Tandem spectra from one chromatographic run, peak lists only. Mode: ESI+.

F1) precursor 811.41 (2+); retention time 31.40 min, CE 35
736.67  100.0
680.53  32.7
679.80  20.6
788.21  17.6
737.63  16.8
1165.62  16.0
722.62  14.6
1164.56  13.1
666.52  7.8
1221.56  7.4
793.22  7.1
801.75  7.0
1222.61  5.5
665.87  5.3
1065.49  5.3
728.09  4.3
793.99  4.3
994.44  4.2
1066.55  4.0
788.89  3.9
1223.55  3.2

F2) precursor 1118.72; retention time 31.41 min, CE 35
986.46  100.0
668.51  49.3
1100.78  41.5
509.10  38.0
971.09  20.3
648.45  18.8
682.28  18.1

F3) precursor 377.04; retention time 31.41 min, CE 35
309.05  100.0
308.09  36.7

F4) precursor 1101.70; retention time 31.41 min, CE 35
665.29  100.0
1083.65  31.7
647.20  29.1
485.32  18.1
1043.44  15.9
607.36  9.2
891.33  8.8
970.39  7.6
486.24  6.2
892.26  5.2
988.50  5.1
339.27  3.6

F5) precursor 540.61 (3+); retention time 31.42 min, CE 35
497.31  100.0
383.90  92.0
361.25  78.8
467.01  70.0
439.50  59.6
807.32  56.5
505.83  53.5
736.95  49.4
680.40  46.9
425.28  44.8
419.43  44.2
305.24  40.9
458.53  30.3
520.73  26.4
327.24  23.4
808.53  22.0
370.19  21.4
485.62  19.4
495.13  18.9
512.50  16.6
522.75  15.6
341.04  8.1

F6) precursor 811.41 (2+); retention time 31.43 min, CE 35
736.65  100.0
680.11  47.2
737.49  19.5
788.16  15.8
1165.54  14.3
1164.59  13.8
666.04  12.6
680.99  10.6
723.09  9.2
1065.50  7.3
793.22  7.2
1221.58  6.6
801.78  6.3
722.33  5.6
1066.44  5.2
727.78  5.0
1222.59  4.6
788.89  4.2
1166.58  4.0
794.05  4.0
995.43  3.7
994.40  3.6

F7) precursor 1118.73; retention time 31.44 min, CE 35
1050.43  100.0
633.22  98.4
681.16  45.6
520.32  27.9
895.23  19.9

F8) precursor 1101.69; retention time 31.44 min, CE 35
665.35  100.0
647.39  37.5
1083.69  35.0
485.27  24.9
1043.50  20.1
607.22  13.3
891.32  11.3
486.26  10.0
970.41  6.4
664.70  6.0
892.40  5.8
339.13  5.6
504.20  5.2
632.22  4.3
988.61  4.2
1073.65  4.2
598.39  3.6

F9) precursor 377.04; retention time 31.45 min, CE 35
308.97  100.0
308.04  38.6

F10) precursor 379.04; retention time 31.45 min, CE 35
310.96  100.0
309.96  29.6

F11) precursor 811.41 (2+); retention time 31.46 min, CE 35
736.67  100.0
680.14  54.4
737.49  29.9
788.20  19.0
666.10  14.7
1165.52  13.3
1164.56  11.3
680.88  10.5
723.10  10.5
789.06  9.8
793.68  9.2
1222.56  8.7
1065.43  7.6
722.40  6.7
1221.60  5.8
1166.54  5.7
1066.49  5.4
801.84  4.1
667.06  3.2
994.63  3.2
681.63  3.1

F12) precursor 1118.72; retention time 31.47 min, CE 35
681.03  100.0
983.20  83.0
795.75  62.9
812.28  60.1
486.26  46.1

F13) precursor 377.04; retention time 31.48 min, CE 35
308.98  100.0
307.96  30.6

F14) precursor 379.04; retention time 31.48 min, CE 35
310.92  100.0
309.91  28.6

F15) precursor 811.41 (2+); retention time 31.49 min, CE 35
736.66  100.0
680.55  34.6
679.85  24.9
737.58  17.8
788.17  17.6
1164.59  13.7
1165.57  12.4
722.66  11.3
666.22  10.9
793.21  7.4
1065.48  7.1
789.00  6.8
1222.52  6.7
1066.48  5.6
801.74  5.4
1221.46  5.2
728.15  5.1
666.98  3.6
994.39  3.3
794.16  3.2
723.49  3.1

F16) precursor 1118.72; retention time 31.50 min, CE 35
971.41  100.0
1060.16  91.0
597.83  50.7
814.50  36.3
339.39  25.5
632.49  22.9
1042.68  21.8
982.10  13.5

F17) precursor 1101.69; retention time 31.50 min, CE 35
665.24  100.0
1083.55  32.9
647.27  26.8
1043.47  18.8
485.32  16.2
607.32  10.5
892.37  6.3
339.32  5.8
988.51  5.6
891.39  5.1
504.32  5.0
486.31  4.7
970.36  4.7
632.33  3.7

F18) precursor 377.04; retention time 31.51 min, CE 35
308.97  100.0
308.03  38.5

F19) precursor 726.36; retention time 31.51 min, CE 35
609.31  100.0
628.58  39.4
608.39  39.3
537.32  32.5
707.01  32.2
614.38  17.7
708.86  14.6
703.25  14.5
563.24  12.8
668.31  11.9
595.49  11.3
368.92  9.7
690.38  9.7
513.10  7.4
412.34  6.9
626.46  6.7
627.62  6.1
579.68  5.9
605.94  5.0
370.04  4.8

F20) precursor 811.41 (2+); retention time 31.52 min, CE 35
737.01  100.0
680.08  77.3
736.35  73.8
666.21  25.9
722.70  23.6
1164.53  23.1
788.51  21.0
1165.58  19.8
787.84  12.7
793.31  12.4
680.88  12.0
1065.45  11.2
1221.63  8.9
801.64  8.7
1066.49  7.6
1222.64  6.8
728.07  6.5
994.39  6.3
723.51  5.6
1166.59  5.4
794.14  5.3
727.44  3.8

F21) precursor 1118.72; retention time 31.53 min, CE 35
1100.86  100.0
535.03  33.3
456.10  30.8
1008.79  25.1
646.86  16.7
1074.36  15.5
1026.57  11.2

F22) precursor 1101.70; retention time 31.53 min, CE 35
665.34  100.0
647.23  28.2
1083.66  21.5
485.29  14.8
1043.50  14.1
607.41  8.4
891.39  6.4
486.38  5.9
339.33  5.7
504.31  4.8
892.40  4.6
988.51  4.2
1073.53  3.6
632.28  3.1
970.49  3.1

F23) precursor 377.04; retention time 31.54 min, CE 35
309.03  100.0
308.15  44.1

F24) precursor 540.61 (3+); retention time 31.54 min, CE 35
736.27  100.0
525.48  81.3
496.91  57.1
428.86  26.5
471.92  25.8
808.47  22.5
523.01  21.2
522.19  21.2
441.63  20.2
482.96  19.8
512.22  16.7
509.55  15.1
469.39  13.2
285.24  12.0
359.99  11.7
523.92  10.6
178.41  10.4
470.50  6.9
458.00  6.4
323.35  6.3
505.14  6.2
309.97  4.9

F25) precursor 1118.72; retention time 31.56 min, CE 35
762.64  100.0
502.64  66.4
1015.71  44.9
459.32  42.5

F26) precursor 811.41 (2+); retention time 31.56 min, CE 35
736.66  100.0
680.13  52.0
737.49  21.9
788.23  19.4
1165.56  18.3
722.67  13.9
1164.51  13.6
666.49  12.4
681.00  11.1
793.55  9.0
728.00  6.8
1222.58  6.5
1065.46  6.5
789.14  6.1
1221.59  5.8
1066.52  5.4
665.88  4.5
723.42  3.6
994.40  3.3
801.86  3.0
308.25  3.0

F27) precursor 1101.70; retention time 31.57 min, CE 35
665.26  100.0
1083.55  30.7
647.29  29.0
485.31  21.3
1043.55  17.3
607.31  11.6
486.21  7.6
892.44  7.6
970.56  7.2
891.32  6.5
339.27  5.1
1042.94  4.8
504.16  4.2
745.42  4.2
988.41  4.2

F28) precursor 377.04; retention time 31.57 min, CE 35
308.97  100.0
308.00  32.0

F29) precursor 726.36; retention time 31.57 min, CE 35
609.32  100.0
608.07  57.9
708.51  36.1
447.56  26.3
581.54  20.5
513.09  18.9
696.85  17.2
467.46  16.6
440.22  15.3
610.45  14.0
465.51  12.9
627.80  10.8
505.33  7.3
520.32  5.8
673.21  4.9
707.35  4.4

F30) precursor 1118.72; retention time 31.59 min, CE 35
485.58  100.0
682.11  80.3
586.26  52.1
536.36  46.2
1100.44  40.5
648.51  38.5
636.63  30.9

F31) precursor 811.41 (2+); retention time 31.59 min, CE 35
737.02  100.0
736.30  74.6
680.51  46.5
679.82  34.3
788.12  27.1
1164.57  20.8
666.18  19.4
722.69  15.6
1165.64  15.3
793.22  11.4
1221.56  9.6
1065.49  9.1
1222.55  8.2
794.01  8.0
802.09  6.6
1066.58  6.4
788.91  6.3
994.42  6.2
728.20  5.2
1166.70  4.1
723.59  4.0
308.21  3.8

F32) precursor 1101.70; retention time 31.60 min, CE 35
665.31  100.0
1083.55  33.6
647.25  30.6
485.29  19.0
1043.48  16.4
607.22  8.5
970.48  7.5
486.27  6.4
891.43  6.0
504.27  5.8
339.10  5.3
1073.41  5.0
892.47  4.3
988.45  3.6
745.38  3.5
632.31  3.4

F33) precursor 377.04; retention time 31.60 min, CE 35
308.97  100.0
307.97  30.2

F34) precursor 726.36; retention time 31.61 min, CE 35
667.79  100.0
716.48  94.4
609.36  93.1
708.26  67.4
680.24  51.1
707.41  41.7
608.57  38.3
709.80  29.8
596.96  28.2
546.46  27.1
689.08  24.9
595.16  24.1
425.44  22.4
638.76  18.5
250.41  17.5
361.77  16.0
611.69  15.0
396.43  11.6
585.14  11.2
682.50  9.7
563.29  9.4
451.02  9.1

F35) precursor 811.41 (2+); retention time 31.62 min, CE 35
736.70  100.0
680.21  51.1
737.51  28.4
788.41  20.8
1165.63  16.5
680.98  15.0
722.81  12.6
1164.47  12.0
666.47  11.9
793.48  11.3
1222.56  7.7
1166.61  6.9
1066.56  6.8
728.49  5.7
1065.65  5.4
665.82  4.9
1221.50  4.5
727.68  4.2
995.49  4.1
994.35  3.7
1067.50  3.2

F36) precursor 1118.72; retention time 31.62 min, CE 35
649.39  100.0
810.83  47.9
692.41  42.0
535.30  39.8
1001.31  39.1
682.15  26.6
849.55  20.5

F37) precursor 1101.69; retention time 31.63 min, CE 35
665.30  100.0
1083.67  27.7
647.27  25.7
1043.55  17.7
485.32  17.1
607.28  7.0
891.54  6.7
486.23  6.4
892.48  5.7
339.30  5.1
970.50  4.9
1073.50  4.7
988.60  4.3
504.24  4.2
598.25  3.3
745.34  3.0

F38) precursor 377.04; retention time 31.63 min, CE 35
309.11  100.0
308.14  40.4

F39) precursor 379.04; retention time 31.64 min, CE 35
310.98  100.0
310.00  32.6

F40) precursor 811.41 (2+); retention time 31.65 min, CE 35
736.57  100.0
680.11  46.3
788.11  19.0
737.46  18.1
1164.54  17.0
666.08  14.0
722.53  12.9
1165.58  12.3
681.01  10.0
1221.57  6.8
793.07  6.0
793.93  5.8
1065.50  5.4
788.97  5.1
1222.68  4.9
994.48  4.9
727.72  4.7
1166.61  4.0
801.67  3.9
1066.60  3.9
728.48  3.4

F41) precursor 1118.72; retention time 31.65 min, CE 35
501.11  100.0
954.74  48.2
523.38  38.1
636.36  27.9
1100.48  21.1
415.37  16.2

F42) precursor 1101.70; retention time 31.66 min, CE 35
665.27  100.0
647.30  32.0
1083.57  30.5
485.31  17.5
1043.39  17.4
607.36  9.4
486.24  7.7
891.47  6.3
970.50  5.8
339.10  5.6
892.39  4.6
1073.55  4.2
632.41  4.0
988.29  3.8
745.31  3.4
504.28  3.4
598.34  3.3

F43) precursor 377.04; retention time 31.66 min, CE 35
308.99  100.0
307.96  31.2

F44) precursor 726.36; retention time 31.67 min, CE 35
609.27  100.0
608.28  48.9
484.98  35.7
710.97  30.4
665.16  27.1
592.94  18.8
411.25  14.7
349.19  13.6
533.31  13.6
698.31  12.0
706.74  11.8
639.41  11.2
682.48  10.3
404.04  8.0
702.96  7.4
585.47  7.0
694.97  6.1
528.34  5.9
480.52  3.7
667.09  3.5
552.36  3.2
534.07  3.0

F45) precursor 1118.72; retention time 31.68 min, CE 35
908.50  100.0
761.74  95.8
929.70  92.1
608.38  67.9
795.06  61.4
582.55  37.9
736.30  34.8

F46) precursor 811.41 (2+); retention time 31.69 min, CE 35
737.10  100.0
736.37  93.8
680.10  82.6
788.28  36.0
666.17  25.9
1165.62  22.9
1164.57  19.7
723.08  14.7
681.07  14.3
793.22  11.1
1222.57  10.4
722.45  10.2
794.06  9.1
1221.54  9.1
1065.46  8.7
1066.49  7.7
737.96  7.1
995.65  6.5
994.57  6.5
728.16  6.5
1166.51  5.6
1223.65  5.4

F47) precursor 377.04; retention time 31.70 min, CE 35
308.97  100.0
308.00  31.3

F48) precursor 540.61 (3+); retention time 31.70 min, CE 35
736.85  100.0
525.73  23.3
482.14  15.2
583.11  10.6
491.63  10.5
523.17  9.9
509.70  8.4
498.34  7.9
626.55  7.4
406.82  5.3
526.89  4.8
505.88  4.7
611.85  4.5
482.93  4.2
474.87  3.8
808.32  3.5

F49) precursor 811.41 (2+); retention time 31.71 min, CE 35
736.74  100.0
680.15  51.6
737.49  36.5
788.26  19.1
1164.50  17.7
666.12  15.5
1165.61  14.7
680.99  13.8
723.13  10.2
1222.63  7.2
1066.51  6.9
793.24  6.4
793.94  5.7
666.85  5.3
1221.59  4.9
1166.69  4.9
1065.48  4.8
728.14  4.4
802.04  4.2
789.10  4.1
722.38  3.7

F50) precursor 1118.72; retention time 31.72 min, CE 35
607.43  100.0
752.37  80.5
599.22  52.1
558.16  31.1
1062.72  16.9
1100.31  13.8
902.57  11.3

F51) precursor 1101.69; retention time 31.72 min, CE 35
665.31  100.0
1083.62  34.9
647.26  31.7
485.29  16.9
1043.47  15.6
607.32  10.4
486.17  9.0
892.44  8.2
891.43  5.4
339.27  5.3
504.30  5.2
988.40  4.0
632.36  4.0
970.54  3.8
514.32  3.5
391.24  3.3

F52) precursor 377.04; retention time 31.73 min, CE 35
308.97  100.0
308.05  35.7

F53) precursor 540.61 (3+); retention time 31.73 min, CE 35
522.16  100.0
508.92  60.4
736.33  55.9
523.06  48.1
491.34  47.5
455.27  39.2
443.07  26.2
496.52  22.5
310.19  17.0
333.35  16.3
462.05  13.9
494.16  13.5
371.00  10.6
518.89  10.5
472.40  10.1
504.87  8.6
289.08  7.7
478.09  7.2
410.32  6.7

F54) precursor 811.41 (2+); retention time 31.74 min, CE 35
736.74  100.0
680.48  42.0
737.43  27.7
666.17  17.6
722.74  15.9
788.24  15.8
679.81  13.2
1164.58  11.9
1165.59  11.8
793.63  10.0
789.05  8.5
1066.50  8.1
1065.49  7.5
1222.59  7.4
1166.55  6.4
728.46  6.3
1221.53  5.0
995.50  4.1
681.39  4.0
727.68  3.8
801.73  3.3
723.54  3.2

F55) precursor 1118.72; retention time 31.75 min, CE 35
360.44  100.0
837.55  75.9
631.43  31.3
681.14  26.1
973.11  18.3
832.20  14.6

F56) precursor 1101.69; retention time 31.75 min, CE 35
665.27  100.0
1083.56  32.0
647.26  32.0
1043.51  17.4
485.23  14.7
607.29  7.2
892.53  6.8
486.26  6.8
891.43  6.4
970.51  6.0
598.38  5.2
514.33  5.0
339.11  4.4
988.52  3.5
873.97  3.5
632.35  3.5
504.21  3.3

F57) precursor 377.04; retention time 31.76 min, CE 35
309.02  100.0
308.02  29.2

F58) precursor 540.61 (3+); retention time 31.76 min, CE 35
517.00  100.0
522.08  71.3
526.36  67.7
509.65  56.7
318.10  50.3
462.66  38.7
306.71  31.5
936.47  29.2
441.00  28.3
737.04  24.0
497.12  19.1
411.71  18.3
290.16  17.9
289.14  14.7
409.49  12.5
348.92  10.0

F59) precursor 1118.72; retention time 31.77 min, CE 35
682.21  100.0
503.43  92.2
674.57  49.5
1047.09  48.6
1090.17  28.4

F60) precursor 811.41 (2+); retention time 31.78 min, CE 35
736.62  100.0
680.15  46.7
737.49  18.7
788.14  18.0
1164.56  13.8
1165.59  10.7
793.37  9.1
723.06  9.0
666.54  7.5
681.08  6.7
1065.49  6.5
801.69  5.7
722.39  5.6
1222.69  5.6
665.78  5.3
1221.59  4.5
1066.55  4.4
727.63  4.4
1166.74  3.5
789.08  3.2

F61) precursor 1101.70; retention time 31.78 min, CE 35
665.21  100.0
647.29  30.2
1083.63  29.5
485.33  15.3
1043.57  14.6
607.30  9.8
486.24  8.9
970.47  8.0
891.49  7.3
892.48  6.5
504.27  6.1
339.23  5.9
988.61  4.1
1073.41  3.9
745.21  3.9
514.35  3.1

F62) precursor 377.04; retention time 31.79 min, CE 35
309.00  100.0
308.05  37.5

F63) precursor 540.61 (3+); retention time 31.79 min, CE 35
522.27  100.0
375.01  35.9
404.39  34.4
372.63  34.3
583.05  26.3
497.56  19.5
306.01  17.4
513.48  17.2
490.76  13.2
558.97  11.8
445.24  11.5
410.17  11.4
170.75  10.9
556.55  10.2
279.05  9.5
227.18  8.5
184.11  8.1
232.11  8.1
441.32  7.6
496.90  7.2
289.52  4.6
471.90  4.5

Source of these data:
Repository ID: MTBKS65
